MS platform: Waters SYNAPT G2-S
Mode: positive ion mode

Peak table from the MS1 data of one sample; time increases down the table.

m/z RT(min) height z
268.065 3.33 5.2e2 -
257.137 3.33 5.1e2 -
344.829 3.33 4.7e2 -
290.076 3.33 4.4e2 -
307.874 3.33 3.8e2 -
116.029 3.33 3.5e2 -
141.984 3.33 3.4e2 -
122.970 3.33 3.2e2 -
246.903 3.33 3.1e2 -
244.872 3.33 2.8e2 -
170.097 3.33 2.6e2 -
227.086 3.33 2.5e2 -
210.992 3.35 7.6e2 -
238.999 3.35 6.5e2 -
191.015 3.35 4.4e2 -
322.134 3.35 3.4e2 -
180.984 3.35 3.2e2 -
140.959 3.35 2.8e2 -
227.038 3.36 6.3e2 -
215.086 3.36 4.7e2 -
250.182 3.36 4.7e2 -
265.974 3.36 4.6e2 -
204.923 3.36 4.6e2 -
356.949 3.36 4.1e2 -
301.005 3.36 3.5e2 -
258.206 3.36 3.5e2 -
262.925 3.38 1.2e3 -
208.984 3.38 5.5e2 -
272.949 3.38 3.9e2 -
268.917 3.38 3.6e2 -
351.974 3.38 2.9e2 -
354.139 3.38 2.9e2 -
257.855 3.38 2.6e2 -
266.885 3.41 9.9e2 -
209.021 3.41 7.2e2 -
237.197 3.41 7.1e2 -
342.833 3.41 5.1e2 -
326.129 3.41 4.6e2 -
264.926 3.41 4.4e2 -
246.938 3.41 3.9e2 -
239.069 3.41 2.8e2 -
178.011 3.41 2.6e2 -
159.003 3.41 2.0e2 -
250.052 3.41 1.9e2 -
192.976 3.43 7.1e2 -
344.984 3.43 3.4e2 -
192.941 3.43 3.2e2 -
346.905 3.43 2.8e2 -
205.910 3.43 2.8e2 -
344.862 3.43 2.7e2 -
246.128 3.43 2.6e2 -
266.847 3.44 5.2e2 -
314.113 3.44 5.1e2 -
354.955 3.44 5.0e2 -
236.917 3.44 2.9e2 -
292.890 3.44 2.8e2 -
550.345 3.44 2.4e2 -
210.913 3.44 2.3e2 -
201.071 3.44 1.8e2 -
231.087 3.46 5.3e2 -
271.959 3.46 3.9e2 -
315.022 3.46 3.6e2 -
437.056 3.46 3.5e2 -
280.100 3.46 3.1e2 -
367.885 3.46 3.0e2 -
199.182 3.46 2.7e2 -
257.935 3.48 8.6e2 -
329.963 3.48 5.9e2 -
276.940 3.48 5.4e2 -
208.982 3.48 5.3e2 -
223.966 3.48 3.7e2 -
178.923 3.48 3.6e2 -
206.997 3.48 3.1e2 -
366.126 3.48 3.0e2 -
209.024 3.49 5.5e2 -
331.964 3.49 3.5e2 -
152.951 3.49 3.2e2 -
327.968 3.49 2.9e2 -
270.059 3.49 2.6e2 -
292.075 3.49 2.3e2 -
300.899 3.51 4.8e2 -
298.089 3.51 4.5e2 -
263.995 3.51 4.3e2 -
379.835 3.51 4.0e2 -
254.930 3.53 6.4e2 -
271.890 3.53 4.8e2 -
385.889 3.53 4.0e2 -
205.955 3.53 3.6e2 -
395.879 3.53 3.3e2 -
379.195 3.53 3.2e2 -
347.059 3.53 3.1e2 -
467.244 3.53 2.7e2 -
305.950 3.55 5.5e2 -
299.112 3.55 4.1e2 -
110.010 3.55 3.5e2 -
193.179 3.55 3.2e2 -
208.134 3.55 3.2e2 -
225.013 3.55 3.1e2 -
427.972 3.55 2.9e2 -
193.930 3.55 2.8e2 -
